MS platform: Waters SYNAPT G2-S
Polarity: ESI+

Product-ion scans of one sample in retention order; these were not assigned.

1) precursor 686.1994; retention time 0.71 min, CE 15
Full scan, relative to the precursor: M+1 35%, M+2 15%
[147.0664] 33 / [222.0848] 35 / [341.0186] 100 / [342.0165] 77 / [343.0155] 55
[355.0695] 31 / [356.0700] 32 / [357.0656] 29 / [429.0862] 38 / [431.0835] 44

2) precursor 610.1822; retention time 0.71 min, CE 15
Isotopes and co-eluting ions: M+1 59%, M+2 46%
[147.0661] 23 / [221.0836] 40 / [266.9984] 53 / [281.0513] 46 / [282.0545] 13
[326.9634] 15 / [355.0685] 100 / [356.0716] 37 / [357.0679] 33 / [400.9889] 16

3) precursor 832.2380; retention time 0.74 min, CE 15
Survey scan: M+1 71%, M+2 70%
[207.0333] 21 / [221.0815] 22 / [221.0876] 19 / [266.9975] 35 / [281.0515] 88
[326.9651] 16 / [341.0183] 38 / [355.0690] 100 / [356.0705] 43 / [357.0670] 22

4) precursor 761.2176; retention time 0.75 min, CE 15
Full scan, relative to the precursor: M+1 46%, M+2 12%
[221.0847] 37 / [281.0451] 38 / [281.0513] 100 / [282.0509] 39 / [283.0460] 78
[283.0538] 25 / [343.0132] 33 / [357.0689] 26 / [399.6884] 32 / [505.1078] 36

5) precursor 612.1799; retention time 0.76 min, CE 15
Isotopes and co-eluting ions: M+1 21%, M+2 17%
[221.0822] 55 / [266.9993] 59 / [268.0017] 56 / [268.9997] 28 / [281.0509] 56
[283.0482] 36 / [355.0703] 32 / [356.0702] 67 / [357.0681] 100 / [357.0760] 29

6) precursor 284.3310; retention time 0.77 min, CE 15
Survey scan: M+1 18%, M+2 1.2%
[112.1131] 5 / [119.0889] 4 / [133.0647] 7 / [159.1159] 8 / [175.0130] 5
[179.9861] 5 / [188.1210] 6 / [221.9766] 4 / [250.9637] 6 / [284.3296] 100

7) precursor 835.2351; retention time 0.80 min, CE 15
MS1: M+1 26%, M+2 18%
[147.0673] 45 / [221.0838] 98 / [268.9966] 45 / [281.0500] 93 / [282.0491] 54
[283.0482] 89 / [355.0685] 100 / [356.0743] 59 / [357.0661] 92 / [835.2366] 48

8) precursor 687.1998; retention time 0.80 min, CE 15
[207.0287] 41 / [221.0849] 54 / [223.0792] 50 / [341.0149] 33 / [341.0216] 34
[342.0191] 64 / [343.0156] 97 / [405.4426] 40 / [429.0857] 42 / [431.0876] 100

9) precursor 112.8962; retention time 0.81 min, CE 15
[102.2608] 100

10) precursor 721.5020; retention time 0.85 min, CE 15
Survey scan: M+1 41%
[114.8911] 89 / [116.8912] 62 / [212.1288] 86 / [354.8416] 71 / [416.1543] 62
[431.8838] 71 / [462.0260] 87 / [530.3364] 67 / [686.2759] 100 / [707.5414] 63

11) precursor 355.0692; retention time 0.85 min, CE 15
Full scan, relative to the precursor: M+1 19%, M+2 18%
[178.9633] 36 / [222.9365] 57 / [250.9671] 59 / [251.9646] 38 / [267.0014] 100
[267.9976] 41 / [268.9937] 26 / [269.9858] 21 / [285.0013] 21 / [285.0160] 21

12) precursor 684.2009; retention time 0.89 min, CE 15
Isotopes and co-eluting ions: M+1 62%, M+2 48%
[147.0658] 19 / [207.0317] 32 / [221.0847] 41 / [266.9983] 19 / [281.0501] 28
[341.0170] 100 / [342.0183] 40 / [343.0160] 24 / [355.0697] 36 / [429.0862] 42

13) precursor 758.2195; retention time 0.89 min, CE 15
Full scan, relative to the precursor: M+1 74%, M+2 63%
[147.0668] 20 / [207.0322] 14 / [221.0840] 24 / [281.0508] 100 / [282.0534] 11
[283.0488] 14 / [326.9658] 15 / [341.0173] 30 / [355.0697] 16 / [429.0884] 14

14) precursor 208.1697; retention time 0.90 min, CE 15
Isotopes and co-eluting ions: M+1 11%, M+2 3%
[148.0754] 10 / [162.0910] 14 / [165.1162] 6 / [176.1066] 22 / [178.1178] 12
[178.1231] 34 / [192.1377] 79 / [193.1455] 57 / [194.1441] 6 / [208.1695] 100

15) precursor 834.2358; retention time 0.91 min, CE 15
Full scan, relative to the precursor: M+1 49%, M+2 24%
[147.0659] 31 / [221.0816] 27 / [266.9993] 27 / [281.0517] 69 / [282.0531] 42
[332.6873] 35 / [341.0174] 42 / [355.0695] 100 / [356.0723] 45 / [357.0698] 43

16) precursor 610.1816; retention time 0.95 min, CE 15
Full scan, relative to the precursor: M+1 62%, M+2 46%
[147.0669] 34 / [221.0834] 40 / [266.9984] 60 / [267.9964] 14 / [268.9977] 11
[281.0505] 46 / [326.9660] 12 / [355.0693] 100 / [356.0684] 32 / [400.9848] 22

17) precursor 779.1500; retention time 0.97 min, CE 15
[112.8958] 14 / [255.2343] 8 / [260.8518] 8 / [510.3794] 13 / [587.2700] 8
[606.2471] 13 / [606.5527] 12 / [670.9057] 8 / [759.8964] 8 / [779.1492] 100

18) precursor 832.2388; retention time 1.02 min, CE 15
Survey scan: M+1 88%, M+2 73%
[147.0667] 15 / [221.0840] 44 / [266.9993] 34 / [281.0515] 72 / [282.0529] 18
[341.0191] 34 / [355.0696] 100 / [356.0724] 28 / [357.0692] 13 / [415.0362] 13

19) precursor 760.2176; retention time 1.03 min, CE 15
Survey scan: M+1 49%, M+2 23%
[126.9640] 63 / [147.0670] 47 / [221.0816] 34 / [281.0505] 100 / [282.0471] 38
[282.0558] 32 / [283.0478] 45 / [341.0162] 45 / [343.0164] 39 / [505.1034] 30

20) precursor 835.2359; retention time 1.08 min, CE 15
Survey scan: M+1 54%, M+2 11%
[208.0332] 28 / [221.0842] 73 / [222.0839] 20 / [281.0499] 99 / [282.0533] 25
[283.0466] 38 / [355.0699] 100 / [356.0742] 42 / [357.0649] 74 / [671.3119] 100

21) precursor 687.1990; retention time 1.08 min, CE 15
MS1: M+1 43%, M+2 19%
[147.0655] 41 / [222.0857] 37 / [266.9977] 56 / [341.0152] 56 / [342.0150] 57
[343.0158] 100 / [344.0141] 38 / [357.0655] 45 / [429.0847] 38 / [431.0825] 78

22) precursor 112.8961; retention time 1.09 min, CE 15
[100.9394] 100

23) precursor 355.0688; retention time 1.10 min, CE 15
[121.0993] 11 / [250.9652] 100 / [251.9595] 13 / [252.9642] 12 / [266.9958] 76
[267.0015] 81 / [267.9980] 21 / [268.0075] 12 / [294.1254] 20 / [355.0680] 15

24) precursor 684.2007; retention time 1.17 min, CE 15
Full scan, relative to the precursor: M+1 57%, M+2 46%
[147.0654] 21 / [207.0330] 32 / [221.0847] 49 / [281.0520] 20 / [341.0174] 100
[342.0180] 32 / [343.0170] 19 / [355.0694] 43 / [429.0872] 46 / [431.0854] 15

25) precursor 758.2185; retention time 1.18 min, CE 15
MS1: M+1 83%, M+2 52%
[147.0662] 27 / [207.0334] 23 / [221.0855] 22 / [281.0503] 100 / [282.0542] 12
[326.9644] 13 / [341.0173] 34 / [355.0699] 18 / [415.0367] 16 / [503.1072] 13

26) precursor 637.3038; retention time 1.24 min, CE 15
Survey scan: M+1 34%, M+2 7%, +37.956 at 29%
[147.1173] 8 / [337.0232] 51 / [393.0858] 22 / [469.1162] 14 / [525.1790] 52
[526.1822] 13 / [581.2413] 100 / [582.2449] 29 / [583.2476] 5 / [637.3040] 40

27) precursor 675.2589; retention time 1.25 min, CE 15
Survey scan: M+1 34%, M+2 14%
[127.0507] 5 / [165.0477] 4 / [210.0876] 16 / [304.1642] 3 / [513.2432] 7
[514.2487] 1 / [525.1754] 1 / [581.2435] 2 / [637.2988] 2 / [675.2598] 100

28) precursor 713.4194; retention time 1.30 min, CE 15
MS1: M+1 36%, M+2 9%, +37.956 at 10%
[123.1161] 7 / [159.0650] 17 / [216.1226] 86 / [217.1265] 9 / [242.1372] 6
[298.2020] 15 / [499.2917] 9 / [499.3026] 13 / [652.4166] 10 / [713.4195] 100

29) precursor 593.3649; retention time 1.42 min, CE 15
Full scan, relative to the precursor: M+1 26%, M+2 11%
[593.3646] 100

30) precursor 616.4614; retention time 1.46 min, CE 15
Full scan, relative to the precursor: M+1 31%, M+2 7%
[133.0873] 41 / [177.1143] 32 / [178.1141] 12 / [221.1465] 12 / [599.4307] 100
[599.4488] 23 / [600.4370] 13 / [600.4470] 24 / [616.4531] 32 / [616.4650] 51

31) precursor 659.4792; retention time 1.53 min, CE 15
[124.0808] 33 / [133.0861] 100 / [283.2617] 22 / [285.1857] 25 / [327.0787] 26
[383.1411] 26 / [439.2035] 28 / [495.2682] 92 / [607.3884] 31 / [651.9716] 23

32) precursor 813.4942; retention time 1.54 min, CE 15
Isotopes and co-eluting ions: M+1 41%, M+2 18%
[483.2437] 1 / [518.2203] 1 / [541.1554] 1 / [646.4909] 2 / [692.3725] 1
[711.4145] 1 / [742.8190] 2 / [758.5119] 2 / [798.3808] 1 / [813.4952] 100

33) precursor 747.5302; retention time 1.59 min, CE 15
[102.0704] 25 / [112.8953] 18 / [133.0869] 100 / [148.0075] 25 / [381.1565] 27
[407.1596] 20 / [536.2412] 26 / [739.0214] 60 / [739.5154] 77 / [747.5206] 90

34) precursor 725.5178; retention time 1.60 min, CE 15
[175.0973] 70 / [202.1054] 70 / [285.1849] 68 / [370.1275] 57 / [375.2243] 49
[405.1534] 47 / [519.1560] 56 / [637.2744] 60 / [685.4303] 100 / [725.5141] 69

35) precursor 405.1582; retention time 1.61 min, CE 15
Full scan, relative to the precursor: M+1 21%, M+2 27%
[119.0835] 20 / [120.0824] 34 / [303.2186] 24 / [305.2271] 52 / [305.2349] 31
[306.2329] 36 / [307.2305] 20 / [322.2151] 26 / [323.2245] 100 / [323.2336] 32

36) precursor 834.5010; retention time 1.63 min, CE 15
[184.0735] 7 / [221.0834] 1 / [355.0675] 1 / [798.4662] 3 / [798.4806] 2
[798.9722] 3 / [799.4854] 1 / [799.9799] 1 / [827.0703] 2 / [834.4998] 100

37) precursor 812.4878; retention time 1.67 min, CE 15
[125.0008] 10 / [184.0734] 100 / [185.0767] 14 / [186.0770] 4 / [812.4794] 10

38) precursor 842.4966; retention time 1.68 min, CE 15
[184.0736] 9 / [661.4490] 7 / [661.4634] 7 / [783.4346] 7 / [785.4481] 100
[786.4531] 34 / [842.5023] 12

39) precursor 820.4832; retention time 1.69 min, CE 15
[125.0005] 8 / [184.0736] 100 / [185.0777] 7 / [761.4493] 13 / [762.4581] 6

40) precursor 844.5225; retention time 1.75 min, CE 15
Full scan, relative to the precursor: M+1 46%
[184.0737] 3 / [661.4566] 7 / [662.4615] 3 / [785.4495] 65 / [786.4527] 34
[787.4576] 18 / [788.4618] 5 / [844.5224] 100

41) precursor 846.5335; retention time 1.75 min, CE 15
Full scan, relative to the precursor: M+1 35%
[184.0736] 22 / [662.4606] 6 / [663.4689] 5 / [785.4493] 8 / [786.4523] 42
[787.4564] 57 / [788.4609] 20 / [789.4752] 14 / [844.5253] 6 / [846.5316] 100

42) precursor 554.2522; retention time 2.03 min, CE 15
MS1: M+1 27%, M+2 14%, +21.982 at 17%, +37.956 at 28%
[104.1072] 9 / [163.9753] 6 / [428.2294] 8 / [499.2212] 26 / [518.2283] 28
[519.2267] 9 / [536.2353] 54 / [536.2498] 11 / [537.2377] 15 / [554.2519] 100

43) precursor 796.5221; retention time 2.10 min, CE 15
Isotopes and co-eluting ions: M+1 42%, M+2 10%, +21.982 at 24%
[184.0728] 23 / [575.5088] 5 / [613.4706] 3 / [736.4175] 3 / [737.4498] 58
[738.4447] 22 / [738.4641] 12 / [739.4390] 3 / [739.4565] 16 / [796.5216] 100

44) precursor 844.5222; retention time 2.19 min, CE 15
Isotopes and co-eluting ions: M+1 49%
[184.0727] 8 / [661.4604] 13 / [663.4764] 4 / [785.4493] 67 / [786.4507] 35
[787.4473] 10 / [787.4613] 14 / [788.4559] 4 / [788.4690] 5 / [844.5255] 100

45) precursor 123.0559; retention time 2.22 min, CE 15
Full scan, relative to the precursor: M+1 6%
[101.8717] 1 / [105.0126] 1 / [105.0472] 1 / [106.0129] 1 / [106.0281] 4
[107.0342] 1 / [111.8527] 1 / [113.0547] 1 / [114.8367] 1 / [123.0558] 100

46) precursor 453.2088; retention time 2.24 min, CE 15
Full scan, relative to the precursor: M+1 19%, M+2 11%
[139.1100] 2 / [171.1172] 2 / [200.0791] 1 / [313.2675] 3 / [313.2739] 8
[317.3674] 1 / [343.2042] 1 / [398.3010] 1 / [436.3902] 1 / [453.2085] 100

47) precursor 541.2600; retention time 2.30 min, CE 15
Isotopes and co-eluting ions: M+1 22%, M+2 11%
[104.1077] 9 / [125.0006] 5 / [184.0733] 33 / [185.0780] 1 / [483.2495] 5
[526.3235] 2 / [541.2602] 100

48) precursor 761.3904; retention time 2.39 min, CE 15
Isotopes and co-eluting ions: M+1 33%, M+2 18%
[125.0007] 3 / [184.0735] 46 / [185.0770] 6 / [186.0773] 2 / [281.0511] 2
[623.4995] 5 / [761.3889] 100

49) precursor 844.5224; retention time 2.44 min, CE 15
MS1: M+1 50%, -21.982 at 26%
[184.0730] 6 / [661.4527] 8 / [661.4655] 8 / [785.4360] 15 / [785.4543] 71
[786.4528] 46 / [787.4625] 26 / [788.4523] 6 / [788.4642] 4 / [844.5219] 100

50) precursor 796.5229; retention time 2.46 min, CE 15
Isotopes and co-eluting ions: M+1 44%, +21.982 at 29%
[162.9563] 5 / [184.0745] 24 / [575.5062] 5 / [613.4581] 4 / [737.4488] 65
[738.4529] 29 / [739.4409] 5 / [739.4579] 20 / [739.4796] 5 / [796.5207] 100

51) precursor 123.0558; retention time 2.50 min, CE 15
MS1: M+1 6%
[103.0103] 1 / [105.0483] 2 / [106.0300] 2 / [106.9925] 2 / [110.9806] 4
[112.9626] 2 / [116.0036] 2 / [118.0175] 3 / [118.1530] 2 / [123.0562] 100

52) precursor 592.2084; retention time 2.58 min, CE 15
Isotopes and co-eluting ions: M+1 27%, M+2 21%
[592.2084] 100

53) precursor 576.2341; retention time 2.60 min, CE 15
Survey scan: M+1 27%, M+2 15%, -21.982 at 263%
[576.2343] 100

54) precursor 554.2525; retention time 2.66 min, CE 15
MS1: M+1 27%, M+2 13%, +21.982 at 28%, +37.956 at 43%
[411.2281] 34 / [429.2390] 55 / [430.2423] 14 / [500.2202] 60 / [501.2244] 16
[518.2319] 64 / [519.2359] 18 / [536.2415] 64 / [537.2445] 17 / [554.2503] 100

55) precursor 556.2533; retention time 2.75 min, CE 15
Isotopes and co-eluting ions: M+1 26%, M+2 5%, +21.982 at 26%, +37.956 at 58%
[412.2356] 23 / [413.2298] 33 / [430.2440] 52 / [431.2411] 29 / [501.2257] 33
[502.2220] 46 / [520.2256] 38 / [537.2468] 33 / [538.2461] 50 / [556.2526] 100

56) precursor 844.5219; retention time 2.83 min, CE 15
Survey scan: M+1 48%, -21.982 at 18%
[184.0721] 6 / [661.4614] 9 / [662.4595] 7 / [785.4484] 64 / [786.4543] 40
[787.4389] 6 / [787.4538] 17 / [787.4755] 5 / [788.4620] 7 / [844.5204] 100

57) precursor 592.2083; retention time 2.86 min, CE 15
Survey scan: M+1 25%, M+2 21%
[176.4347] 1 / [592.2088] 100

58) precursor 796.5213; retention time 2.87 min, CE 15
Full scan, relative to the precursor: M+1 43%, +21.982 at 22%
[184.0732] 12 / [592.2087] 5 / [613.4715] 3 / [737.4494] 71 / [738.4495] 25
[739.4585] 22 / [796.5222] 100

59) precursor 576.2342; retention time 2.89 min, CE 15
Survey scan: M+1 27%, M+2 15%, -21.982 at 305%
[510.3039] 2 / [576.2344] 100

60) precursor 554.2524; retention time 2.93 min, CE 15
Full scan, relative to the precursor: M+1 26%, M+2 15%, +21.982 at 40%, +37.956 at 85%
[411.2262] 14 / [429.2383] 26 / [430.2409] 11 / [500.2116] 30 / [500.2223] 18
[518.2311] 50 / [519.2324] 14 / [536.2374] 54 / [537.2423] 12 / [554.2485] 100

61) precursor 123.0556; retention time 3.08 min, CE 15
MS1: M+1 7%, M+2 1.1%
[106.0250] 6 / [106.0295] 13 / [123.0550] 100

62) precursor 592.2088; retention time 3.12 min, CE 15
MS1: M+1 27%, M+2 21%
[184.0740] 1 / [518.2243] 1 / [554.2448] 3 / [592.2085] 100

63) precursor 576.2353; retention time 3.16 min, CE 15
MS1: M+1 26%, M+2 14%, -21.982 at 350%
[104.1067] 1 / [576.2338] 100

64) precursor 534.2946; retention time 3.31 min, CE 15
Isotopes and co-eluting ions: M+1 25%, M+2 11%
[104.1073] 80 / [148.0045] 24 / [184.0734] 10 / [281.0509] 33 / [411.2486] 10
[475.2202] 100 / [476.2238] 29 / [484.2456] 25 / [502.2569] 15 / [534.2921] 56

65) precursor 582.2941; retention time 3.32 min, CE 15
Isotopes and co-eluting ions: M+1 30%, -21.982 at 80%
[104.1075] 85 / [105.1098] 10 / [523.2197] 100 / [524.2234] 34 / [525.2193] 10
[525.2349] 26 / [526.2355] 6 / [582.2927] 69

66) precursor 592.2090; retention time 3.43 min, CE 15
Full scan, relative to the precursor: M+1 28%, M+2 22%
[104.1079] 2 / [162.9464] 1 / [459.2458] 2 / [518.3198] 1 / [532.2401] 1
[532.2554] 1 / [534.2795] 1 / [534.2961] 1 / [554.2440] 2 / [592.2088] 100

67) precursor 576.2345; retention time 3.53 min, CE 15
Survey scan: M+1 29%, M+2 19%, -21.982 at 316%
[104.1086] 1 / [266.0652] 1 / [281.0526] 1 / [518.3184] 1 / [521.2069] 1
[538.2530] 1 / [576.2346] 100

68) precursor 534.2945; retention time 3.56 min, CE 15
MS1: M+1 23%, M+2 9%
[104.1075] 94 / [105.1104] 4 / [148.0040] 16 / [281.0502] 12 / [411.2466] 6
[475.2217] 100 / [476.2265] 19 / [477.2207] 9 / [502.2591] 9 / [534.2938] 62

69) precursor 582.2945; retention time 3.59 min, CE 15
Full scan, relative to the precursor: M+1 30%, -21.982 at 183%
[104.1074] 100 / [445.2827] 9 / [446.2956] 8 / [523.2187] 53 / [523.2299] 38
[524.2175] 10 / [525.1760] 7 / [525.2237] 13 / [525.2418] 22 / [582.2890] 54

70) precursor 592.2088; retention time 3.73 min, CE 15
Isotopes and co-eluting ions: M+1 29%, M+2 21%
[104.1076] 2 / [162.9470] 1 / [459.2440] 2 / [518.3207] 1 / [532.2514] 1
[533.2562] 1 / [536.2307] 1 / [554.2285] 1 / [554.2422] 1 / [592.2082] 100

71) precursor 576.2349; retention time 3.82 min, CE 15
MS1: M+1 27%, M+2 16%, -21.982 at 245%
[104.1074] 1 / [184.0733] 1 / [223.0804] 1 / [388.8608] 1 / [401.9886] 1
[498.0002] 1 / [518.1510] 1 / [518.3200] 1 / [559.1736] 1 / [576.2354] 100

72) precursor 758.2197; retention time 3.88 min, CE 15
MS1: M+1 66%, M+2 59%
[184.0732] 84 / [207.0336] 16 / [221.0833] 23 / [281.0504] 100 / [282.0511] 28
[341.0176] 58 / [355.0687] 16 / [415.0343] 19 / [429.0880] 26 / [503.1090] 18

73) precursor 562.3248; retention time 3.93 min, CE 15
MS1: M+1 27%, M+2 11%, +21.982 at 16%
[104.1071] 81 / [124.0848] 7 / [263.0965] 6 / [503.2517] 100 / [504.2516] 19
[504.2614] 13 / [505.2306] 6 / [505.2448] 6 / [507.2476] 29 / [562.3245] 79

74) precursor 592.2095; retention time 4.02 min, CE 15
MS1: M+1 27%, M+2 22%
[104.1069] 1 / [532.2408] 1 / [532.2544] 2 / [533.2575] 2 / [592.2098] 100

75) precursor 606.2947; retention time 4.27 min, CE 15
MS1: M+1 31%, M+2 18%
[104.1075] 75 / [221.0856] 13 / [267.0007] 21 / [281.0494] 17 / [355.0686] 30
[547.2220] 100 / [548.2217] 25 / [549.2264] 16 / [549.2411] 7 / [606.2924] 57

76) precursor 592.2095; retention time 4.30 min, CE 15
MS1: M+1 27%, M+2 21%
[104.1079] 1 / [592.2092] 100

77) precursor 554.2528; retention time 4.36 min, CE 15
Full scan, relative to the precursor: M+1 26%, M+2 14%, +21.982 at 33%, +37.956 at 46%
[104.1073] 22 / [411.2274] 40 / [429.2345] 29 / [429.2438] 21 / [500.2191] 57
[518.2309] 65 / [519.2343] 20 / [536.2397] 57 / [537.2453] 19 / [554.2501] 100

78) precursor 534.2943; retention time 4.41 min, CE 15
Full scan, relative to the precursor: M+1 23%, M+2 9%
[104.1076] 100 / [148.0045] 8 / [395.2550] 9 / [413.2659] 8 / [475.2207] 99
[476.2261] 24 / [477.2216] 16 / [484.2454] 11 / [502.2589] 9 / [534.2935] 62

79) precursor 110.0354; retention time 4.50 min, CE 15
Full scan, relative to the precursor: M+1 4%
[110.0335] 100

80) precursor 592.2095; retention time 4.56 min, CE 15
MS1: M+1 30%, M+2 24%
[104.1085] 1 / [207.9999] 1 / [554.2360] 1 / [588.2353] 1 / [592.2095] 100

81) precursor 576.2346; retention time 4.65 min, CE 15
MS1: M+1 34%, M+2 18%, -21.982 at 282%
[104.1077] 1 / [184.0714] 1 / [266.9978] 1 / [315.1655] 1 / [351.1665] 1
[373.8837] 1 / [484.2308] 1 / [502.2485] 1 / [521.2065] 1 / [576.2352] 100

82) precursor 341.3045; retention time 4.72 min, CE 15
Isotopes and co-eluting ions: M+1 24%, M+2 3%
[107.0863] 9 / [240.2336] 100 / [240.9288] 10 / [241.2298] 11 / [241.2366] 15
[296.2925] 32 / [296.9171] 10 / [297.2982] 9 / [326.9705] 15 / [341.3015] 10

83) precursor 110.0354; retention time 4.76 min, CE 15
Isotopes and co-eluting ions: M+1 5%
[102.3258] 100

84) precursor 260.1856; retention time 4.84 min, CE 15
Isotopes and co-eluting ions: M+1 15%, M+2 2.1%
[142.0487] 31 / [144.1034] 100 / [146.0716] 32 / [148.0764] 43 / [172.1727] 47
[190.0799] 43 / [207.1151] 34 / [217.1096] 32 / [244.1646] 43 / [246.1627] 49

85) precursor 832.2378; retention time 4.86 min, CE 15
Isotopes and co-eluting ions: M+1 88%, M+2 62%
[147.0658] 20 / [207.0343] 19 / [221.0819] 23 / [221.0871] 21 / [267.0001] 29
[281.0509] 68 / [282.0514] 20 / [341.0171] 35 / [355.0703] 100 / [356.0679] 28

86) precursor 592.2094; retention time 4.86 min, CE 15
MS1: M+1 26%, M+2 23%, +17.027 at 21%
[407.2491] 2 / [425.2725] 2 / [487.2079] 6 / [505.2250] 4 / [505.2338] 10
[506.2279] 2 / [506.2433] 2 / [507.2352] 3 / [552.3044] 2 / [592.2098] 100

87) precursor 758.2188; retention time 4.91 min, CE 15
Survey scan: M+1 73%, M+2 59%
[147.0666] 20 / [184.0738] 35 / [221.0850] 31 / [281.0513] 100 / [282.0504] 23
[341.0174] 39 / [342.0181] 19 / [355.0702] 16 / [415.0327] 17 / [429.0882] 16

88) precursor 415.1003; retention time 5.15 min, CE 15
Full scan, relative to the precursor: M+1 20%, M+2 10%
[125.0023] 51 / [135.1167] 56 / [148.0836] 48 / [181.1069] 64 / [255.2007] 46
[326.9605] 100 / [326.9704] 61 / [334.7074] 51 / [360.1430] 52 / [415.1063] 96

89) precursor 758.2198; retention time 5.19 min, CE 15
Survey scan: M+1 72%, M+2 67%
[147.0659] 22 / [184.0737] 82 / [207.0320] 23 / [221.0829] 29 / [281.0508] 100
[282.0513] 34 / [326.9647] 20 / [341.0159] 46 / [415.0350] 25 / [429.0882] 23

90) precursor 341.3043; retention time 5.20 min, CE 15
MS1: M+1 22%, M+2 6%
[105.0717] 7 / [173.9505] 6 / [180.1054] 6 / [199.1481] 8 / [226.2162] 8
[240.2311] 100 / [241.2352] 20 / [296.2941] 6 / [324.9839] 5 / [341.3051] 22

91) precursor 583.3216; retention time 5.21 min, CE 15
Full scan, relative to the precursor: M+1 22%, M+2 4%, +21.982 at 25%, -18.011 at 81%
[155.0105] 100 / [211.1478] 4 / [317.0589] 5 / [341.3038] 97 / [342.3086] 31
[343.3134] 5 / [429.3172] 5 / [445.2913] 6 / [565.3232] 5 / [565.3455] 4

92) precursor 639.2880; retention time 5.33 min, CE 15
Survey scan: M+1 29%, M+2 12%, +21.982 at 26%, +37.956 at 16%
[283.0172] 6 / [283.0228] 4 / [316.9918] 4 / [339.2894] 10 / [341.3058] 7
[459.2126] 6 / [459.2259] 4 / [463.2246] 11 / [481.2318] 7 / [639.2842] 100

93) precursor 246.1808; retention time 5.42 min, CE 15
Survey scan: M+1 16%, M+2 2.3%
[100.0758] 64 / [101.0771] 7 / [117.1035] 100 / [128.0506] 7 / [129.0718] 9
[136.0584] 9 / [190.9965] 8 / [192.1051] 7 / [201.1601] 8 / [207.0357] 7

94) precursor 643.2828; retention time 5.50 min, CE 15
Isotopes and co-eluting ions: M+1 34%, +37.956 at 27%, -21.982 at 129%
[265.0078] 12 / [283.0192] 27 / [286.9903] 9 / [339.2870] 14 / [341.3014] 12
[401.2678] 8 / [463.2198] 53 / [464.2209] 14 / [465.2302] 17 / [643.2828] 100

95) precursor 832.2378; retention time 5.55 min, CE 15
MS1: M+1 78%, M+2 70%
[147.0657] 37 / [221.0840] 86 / [267.0000] 33 / [281.0504] 94 / [282.0508] 27
[341.0169] 32 / [355.0693] 100 / [356.0679] 32 / [357.0671] 20 / [832.2366] 26

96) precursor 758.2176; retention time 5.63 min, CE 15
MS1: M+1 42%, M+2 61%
[147.0660] 23 / [184.0728] 21 / [207.0331] 16 / [221.0847] 27 / [281.0510] 100
[282.0490] 17 / [326.9640] 22 / [341.0168] 45 / [355.0713] 18 / [758.2189] 17

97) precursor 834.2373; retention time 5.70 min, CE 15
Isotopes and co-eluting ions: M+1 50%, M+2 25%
[207.0336] 33 / [221.0846] 77 / [281.0519] 97 / [282.0485] 47 / [341.0196] 34
[342.0202] 37 / [355.0687] 100 / [356.0661] 70 / [356.0724] 34 / [357.0652] 42

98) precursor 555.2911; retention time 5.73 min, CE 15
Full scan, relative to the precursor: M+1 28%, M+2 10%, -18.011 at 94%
[109.1041] 5 / [155.0106] 79 / [313.2733] 100 / [314.2756] 24 / [393.2388] 11
[555.2936] 4

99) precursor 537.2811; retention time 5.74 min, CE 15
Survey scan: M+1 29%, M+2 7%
[155.0101] 33 / [184.0708] 7 / [281.0509] 12 / [282.0505] 8 / [282.0592] 8
[313.2750] 100 / [314.2768] 27 / [326.9631] 6 / [341.0127] 6 / [537.2763] 7

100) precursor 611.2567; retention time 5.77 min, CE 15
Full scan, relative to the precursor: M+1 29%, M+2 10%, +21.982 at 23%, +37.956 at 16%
[136.9320] 15 / [147.0657] 12 / [221.0835] 14 / [222.0825] 9 / [227.2032] 13
[266.9999] 25 / [355.0681] 29 / [356.0691] 15 / [357.0699] 13 / [611.2591] 100

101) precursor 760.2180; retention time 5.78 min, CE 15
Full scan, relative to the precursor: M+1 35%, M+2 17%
[147.0659] 44 / [184.0751] 29 / [221.0834] 31 / [281.0500] 100 / [282.0488] 57
[282.0563] 50 / [283.0475] 49 / [326.9627] 30 / [341.0173] 61 / [343.0138] 35

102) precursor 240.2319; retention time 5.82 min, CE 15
[123.0903] 31 / [124.0778] 42 / [127.0531] 47 / [129.0715] 78 / [141.0715] 71
[157.0651] 75 / [167.0704] 48 / [196.0760] 41 / [212.1065] 100 / [240.2347] 33

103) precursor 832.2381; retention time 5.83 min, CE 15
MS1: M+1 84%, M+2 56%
[147.0665] 22 / [207.0324] 23 / [221.0845] 45 / [266.9980] 40 / [281.0511] 66
[282.0517] 19 / [341.0190] 26 / [355.0692] 100 / [356.0701] 32 / [415.0387] 14

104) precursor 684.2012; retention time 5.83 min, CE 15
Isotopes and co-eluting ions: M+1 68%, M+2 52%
[147.0660] 21 / [207.0298] 19 / [221.0836] 46 / [266.9992] 29 / [281.0530] 17
[341.0175] 100 / [342.0175] 27 / [355.0692] 45 / [429.0884] 52 / [430.0822] 12

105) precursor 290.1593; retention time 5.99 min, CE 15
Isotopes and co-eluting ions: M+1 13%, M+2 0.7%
[101.0227] 100 / [101.0284] 21 / [106.0768] 22 / [129.0611] 19 / [144.0994] 39
[144.1048] 20 / [163.0831] 26 / [207.0325] 30 / [272.1663] 29 / [290.1605] 78

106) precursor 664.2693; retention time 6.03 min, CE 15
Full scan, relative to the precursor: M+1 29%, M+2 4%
[184.0723] 16 / [286.9915] 4 / [439.1968] 5 / [495.2608] 14 / [496.2661] 4
[551.3340] 6 / [607.3880] 5 / [620.2369] 9 / [621.2480] 3 / [664.2692] 100

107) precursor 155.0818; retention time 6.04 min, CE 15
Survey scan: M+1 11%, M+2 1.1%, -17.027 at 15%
[109.0780] 68 / [115.0535] 60 / [124.9344] 42 / [128.0508] 58 / [129.0643] 46
[130.0537] 70 / [141.0718] 42 / [155.0802] 100

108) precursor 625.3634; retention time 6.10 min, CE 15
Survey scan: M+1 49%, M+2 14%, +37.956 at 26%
[155.0816] 10 / [157.0973] 12 / [261.1278] 69 / [262.1291] 13 / [274.1398] 12
[335.1733] 15 / [341.3055] 9 / [527.3855] 100 / [528.3900] 33 / [528.4005] 13

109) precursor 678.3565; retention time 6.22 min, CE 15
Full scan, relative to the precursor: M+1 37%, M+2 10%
[172.1336] 1 / [302.9619] 1 / [329.0239] 1 / [501.1785] 2 / [633.3453] 1
[660.3425] 1 / [678.3562] 100

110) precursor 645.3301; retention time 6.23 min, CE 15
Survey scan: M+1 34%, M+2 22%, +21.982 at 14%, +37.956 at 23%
[142.0863] 12 / [184.0979] 7 / [261.1255] 54 / [262.1270] 8 / [303.1415] 8
[547.3558] 100 / [548.3575] 36 / [604.2687] 35 / [605.2711] 7 / [645.3307] 8

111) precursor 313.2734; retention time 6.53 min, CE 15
[130.1393] 21 / [143.0102] 20 / [170.0838] 21 / [181.0086] 100 / [182.0133] 27
[198.0981] 22 / [199.1278] 24 / [212.2066] 21 / [258.9412] 28 / [313.2705] 61

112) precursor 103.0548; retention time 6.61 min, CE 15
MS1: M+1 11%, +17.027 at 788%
[101.0873] 16 / [103.0556] 100

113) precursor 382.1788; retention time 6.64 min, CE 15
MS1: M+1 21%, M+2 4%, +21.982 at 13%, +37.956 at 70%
[125.0173] 8 / [126.0252] 32 / [127.0317] 6 / [185.0984] 100 / [186.1020] 13
[187.0941] 5

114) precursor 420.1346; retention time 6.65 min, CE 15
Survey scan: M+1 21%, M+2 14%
[120.0800] 12 / [163.9788] 14 / [207.9715] 17 / [223.0540] 51 / [267.0458] 10
[333.0591] 20 / [333.0672] 100 / [334.0689] 11 / [335.0649] 16 / [420.1351] 24

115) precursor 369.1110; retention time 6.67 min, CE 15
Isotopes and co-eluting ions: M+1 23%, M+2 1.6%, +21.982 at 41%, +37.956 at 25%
[158.0260] 54 / [158.0315] 29 / [159.0326] 23 / [160.0433] 72 / [186.0225] 45
[198.9662] 31 / [204.0296] 32 / [204.0338] 100 / [268.2647] 98 / [369.1131] 22

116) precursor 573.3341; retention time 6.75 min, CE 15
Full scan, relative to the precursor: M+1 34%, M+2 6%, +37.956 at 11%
[138.1301] 13 / [147.1201] 12 / [159.0282] 12 / [307.0369] 61 / [307.0466] 100
[308.0529] 18 / [329.0280] 15 / [503.2351] 13 / [540.3237] 13 / [547.2291] 11

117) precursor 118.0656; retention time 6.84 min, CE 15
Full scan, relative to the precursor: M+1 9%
[102.0462] 14 / [102.0897] 20 / [103.0533] 87 / [103.0571] 100 / [103.9459] 12
[104.0504] 19 / [107.9478] 13 / [111.8944] 11 / [118.0619] 15 / [118.0659] 93

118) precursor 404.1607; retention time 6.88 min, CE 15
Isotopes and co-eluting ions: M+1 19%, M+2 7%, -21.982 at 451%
[148.0082] 40 / [163.9975] 20 / [164.0023] 31 / [192.0598] 15 / [207.0780] 20
[207.0833] 23 / [227.1947] 16 / [301.0956] 20 / [302.0949] 16 / [317.0939] 100
